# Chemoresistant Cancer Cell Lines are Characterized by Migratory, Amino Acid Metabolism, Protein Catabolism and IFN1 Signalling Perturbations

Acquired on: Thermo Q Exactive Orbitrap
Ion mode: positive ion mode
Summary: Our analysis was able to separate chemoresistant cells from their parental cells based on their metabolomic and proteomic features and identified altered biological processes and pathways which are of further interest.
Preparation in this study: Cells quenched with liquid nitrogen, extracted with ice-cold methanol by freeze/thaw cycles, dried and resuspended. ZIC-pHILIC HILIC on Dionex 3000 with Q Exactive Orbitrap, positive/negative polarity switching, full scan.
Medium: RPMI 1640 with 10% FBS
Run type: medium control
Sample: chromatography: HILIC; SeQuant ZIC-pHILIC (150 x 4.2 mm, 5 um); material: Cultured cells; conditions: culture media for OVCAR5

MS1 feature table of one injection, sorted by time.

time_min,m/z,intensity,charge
0.12,145.0033,3.1e6,-
0.14,249.1848,5.2e5,-
0.14,329.8449,4.8e5,-
0.17,331.7245,6.8e5,-
0.17,244.7903,5.9e5,-
0.17,105.9574,5.1e5,-
0.18,147.0031,1.3e6,-
0.18,212.1057,5.4e5,-
0.21,144.9613,3.2e6,-
0.21,146.9586,1.4e6,-
0.29,147.0000,1.7e6,-
0.31,374.2366,5.4e5,-
0.31,144.9277,4.8e5,-
0.34,376.7482,5.2e5,-
0.34,507.7095,5.2e5,-
0.37,145.0304,1.2e6,-
0.37,331.2542,6.4e5,-
0.40,144.9611,3.1e6,-
0.40,682.5742,6.2e5,-
0.41,326.8232,6.4e5,-
0.43,233.9533,5.5e5,-
0.44,146.9997,1.4e6,-
0.44,146.9351,7.1e5,-
0.44,226.9124,5.5e5,-
0.47,147.0038,1.1e6,-
0.49,146.9634,9.9e5,-
0.50,144.9663,1.9e6,-
0.53,233.8756,5.5e5,-
0.53,463.6827,5.1e5,-
0.55,145.0054,2.3e6,-
0.56,331.7237,5.0e5,-
0.56,680.5707,4.6e5,-
0.58,421.0549,8.3e5,-
0.58,461.6847,7.9e5,-
0.58,147.0287,7.5e5,-
0.58,324.8058,7.2e5,-
0.58,599.4019,7.1e5,-
0.59,146.9594,1.6e6,-
0.62,724.5694,5.7e5,-
0.64,144.9201,5.3e5,-
